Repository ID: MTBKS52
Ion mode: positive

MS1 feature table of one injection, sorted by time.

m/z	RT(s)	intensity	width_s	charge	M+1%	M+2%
610.628	974	4.1e1	8	-	-	-
680.707	974	2.5e1	3	-	-	-
751.537	974	1.2e1	4	-	-	-
618.598	974	5.0e1	13	-	-	-
548.524	974	3.8e1	12	-	-	-
602.434	974	2.9e1	5	-	-	-
357.270	974	2.9e1	5	-	-	-
617.445	974	2.4e1	5	-	-	-
647.645	974	2.3e1	5	-	-	-
556.586	974	2.2e1	8	-	-	-
664.684	975	3.4e1	18	-	-	-
658.632	975	3.3e1	12	-	-	-
496.486	975	2.9e1	7	-	-	-
716.718	975	1.5e1	7	-	-	-
673.652	975	1.4e1	3	-	-	-
595.596	975	2.8e1	5	-	-	-
112.520	975	1.7e1	11	-	-	-
619.465	975	1.7e1	5	-	-	-
483.461	975	1.7e1	4	-	-	-
115.969	975	1.2e1	4	-	-	-
538.538	976	4.9e1	14	-	-	-
541.556	976	2.1e1	5	-	-	-
617.595	976	1.8e1	3	-	-	-
675.684	976	1.3e1	4	-	-	-
633.157	976	4.8e1	4	-	-	-
182.198	976	3.1e1	5	-	-	-
628.589	976	3.0e1	9	-	-	-
631.609	976	2.4e1	3	-	-	-
642.609	976	2.2e1	5	-	-	-
532.489	976	2.1e1	4	-	-	-
629.196	976	2.1e1	3	-	-	-
688.685	976	2.1e1	8	-	-	-
555.582	976	2.1e1	9	-	-	-
611.644	976	1.8e1	3	-	-	-
170.101	976	1.7e1	9	-	-	-
521.479	976	1.7e1	5	-	-	-
628.206	977	3.9e1	4	-	-	-
630.599	977	3.5e1	8	-	-	-
534.508	977	3.2e1	13	-	-	-
526.533	977	3.0e1	5	-	-	-
593.593	977	2.9e1	3	-	-	-
663.664	977	2.1e1	4	-	-	-
661.667	977	1.9e1	14	-	-	-
576.554	977	4.7e1	14	-	-	-
562.543	977	4.7e1	9	-	-	-
650.666	977	3.7e1	5	-	-	-
146.985	977	3.6e1	26	-	-	-
621.616	977	3.2e1	8	-	-	-
635.631	977	3.1e1	10	-	-	-
583.611	977	2.6e1	11	-	-	-
520.492	977	2.3e1	8	-	-	-
243.891	977	2.1e1	6	-	-	-
142.991	977	1.4e1	5	-	-	-
565.558	978	3.5e1	10	-	-	-
581.586	978	3.5e1	11	-	-	-
540.558	978	3.4e1	4	-	-	-
644.611	978	3.4e1	9	-	-	-
186.983	978	2.7e1	5	-	-	-
273.174	978	1.8e1	6	-	-	-
632.611	978	5.1e1	24	-	-	-
650.659	978	3.9e1	8	-	-	-
522.515	978	3.4e1	4	-	-	-
556.574	978	3.0e1	11	-	-	-
496.492	978	2.7e1	5	-	-	-
561.519	978	2.1e1	3	-	-	-
665.684	978	1.6e1	8	-	-	-
514.538	978	1.5e1	3	-	-	-
113.967	978	1.3e1	8	-	-	-
689.696	978	1.3e1	5	-	-	-
568.583	979	5.2e1	9	-	-	-
141.003	979	2.0e1	8	-	-	-
718.734	979	1.8e1	2	-	-	-
732.726	979	1.6e1	3	-	-	-
639.671	979	1.4e1	4	-	-	-
526.434	979	1.3e1	3	-	-	-
582.604	979	4.3e1	4	-	-	-
672.649	979	2.9e1	7	-	-	-
313.244	979	2.7e1	15	-	-	-
510.507	979	2.7e1	9	-	-	-
690.686	979	2.5e1	3	-	-	-
647.631	979	2.5e1	8	-	-	-
542.568	979	1.8e1	11	-	-	-
339.349	979	1.6e1	4	-	-	-
415.306	979	1.2e1	4	-	-	-
567.571	980	4.3e1	5	-	-	-
182.969	980	3.6e1	8	-	-	-
603.564	980	2.7e1	4	-	-	-
429.321	980	2.4e1	3	-	-	-
493.457	980	1.5e1	5	-	-	-
500.523	980	1.5e1	5	-	-	-
700.559	980	1.5e1	4	-	-	-
413.289	980	2.4e1	8	-	-	-
559.502	980	2.1e1	5	-	-	-
597.635	980	1.7e1	3	-	-	-
355.287	980	1.5e1	4	-	-	-
593.582	981	3.8e1	3	-	-	-
660.649	981	3.4e1	5	-	-	-
217.109	981	1.9e1	13	-	-	-
618.609	981	4.9e1	8	-	-	-
632.621	981	4.7e1	20	-	-	-
619.611	981	3.4e1	5	-	-	-
385.300	981	3.1e1	6	-	-	-
579.574	981	3.0e1	5	-	-	-
494.469	981	2.3e1	7	-	-	-
656.624	981	2.2e1	6	-	-	-
102.076	981	1.7e1	5	-	-	-
926.597	981	1.3e1	3	-	-	-
634.637	982	4.9e1	12	-	-	-
146.988	982	3.9e1	7	-	-	-
602.581	982	3.3e1	3	-	-	-
546.513	982	2.7e1	4	-	-	-
551.541	982	2.6e1	5	-	-	-
391.286	982	1.8e1	5	-	-	-
158.965	982	1.2e1	4	-	-	-
149.025	982	1.2e1	4	-	-	-
660.658	982	3.9e1	4	-	-	-
553.557	982	3.0e1	4	-	-	-
663.667	982	2.1e1	3	-	-	-
881.639	982	1.8e1	4	-	-	-
609.624	983	3.4e1	11	-	-	-
537.524	983	3.4e1	14	-	-	-
563.536	983	3.3e1	20	-	-	-
186.978	983	2.0e1	6	-	-	-
654.591	983	1.5e1	5	-	-	-
338.347	983	5.3e1	17	-	-	-
593.594	983	3.7e1	6	-	-	-
630.592	983	3.1e1	9	-	-	-
603.572	983	2.1e1	6	-	-	-
140.999	983	1.9e1	9	-	-	-
653.682	983	1.8e1	4	-	-	-
837.611	983	1.7e1	3	-	-	-
511.509	983	1.5e1	3	-	-	-
384.356	983	1.3e1	5	-	-	-
443.338	984	2.6e1	5	-	-	-
663.463	984	2.3e1	8	-	-	-
569.592	984	2.3e1	4	-	-	-
584.618	984	1.8e1	8	-	-	-
715.203	984	1.6e1	6	-	-	-
604.580	984	4.9e1	6	-	-	-
554.570	984	4.1e1	7	-	-	-
624.652	984	3.7e1	6	-	-	-
103.960	984	2.7e1	66	-	-	-
145.962	984	2.6e1	6	-	-	-
621.617	984	2.6e1	3	-	-	-
642.612	984	2.2e1	9	-	-	-
556.594	984	1.8e1	6	-	-	-
514.534	984	1.7e1	9	-	-	-
646.634	985	4.1e1	11	-	-	-
614.574	985	3.8e1	6	1	53	-
660.648	985	3.7e1	16	-	-	-
662.662	985	3.5e1	18	-	-	-
676.679	985	3.1e1	7	-	-	-
339.353	985	1.8e1	9	-	-	-
626.559	985	1.6e1	4	-	-	-
141.964	985	4.2e1	10	-	-	-
610.630	985	4.0e1	10	-	-	-
674.665	985	3.4e1	30	-	-	-
512.528	985	3.3e1	4	-	-	-
574.535	985	3.2e1	8	-	-	-
547.505	985	2.3e1	14	-	-	-
561.519	985	1.8e1	9	-	-	-
598.645	985	1.8e1	4	-	-	-
507.476	985	1.2e1	7	-	-	-
590.575	986	4.4e1	22	-	-	-
223.996	986	2.5e1	7	-	-	-
617.591	986	2.3e1	6	-	-	-
698.645	986	1.9e1	5	-	-	-
147.937	986	1.4e1	7	-	-	-
359.240	986	1.1e1	5	-	-	-
636.649	986	4.4e1	11	-	-	-
622.637	986	4.4e1	4	-	-	-
522.509	986	3.1e1	4	-	-	-
633.623	986	2.2e1	6	-	-	-
523.493	986	2.0e1	7	-	-	-
705.545	986	1.6e1	2	-	-	-
512.428	986	1.3e1	4	-	-	-
582.595	987	4.8e1	5	-	-	-
716.707	987	2.1e1	8	-	-	-
273.168	987	1.9e1	6	-	-	-
494.477	987	1.8e1	5	-	-	-
124.092	987	1.2e1	13	-	-	-
544.477	987	1.2e1	5	-	-	-
533.379	987	1.2e1	3	-	-	-
510.511	987	2.7e1	7	-	-	-
551.532	987	2.5e1	5	-	-	-
546.510	987	2.3e1	5	-	-	-
520.492	987	2.2e1	7	-	-	-
549.524	987	2.1e1	5	-	-	-
509.492	987	1.6e1	6	-	-	-
700.691	987	1.4e1	5	-	-	-
146.985	988	4.8e1	6	-	-	-
562.545	988	3.9e1	6	-	-	-
666.700	988	3.4e1	9	-	-	-
588.561	988	3.2e1	4	-	-	-
744.576	988	2.2e1	5	-	-	-
511.504	988	2.1e1	5	-	-	-
686.662	988	2.3e1	3	-	-	-
525.522	988	2.0e1	9	-	-	-
336.328	988	1.6e1	4	-	-	-
758.590	988	1.4e1	5	-	-	-
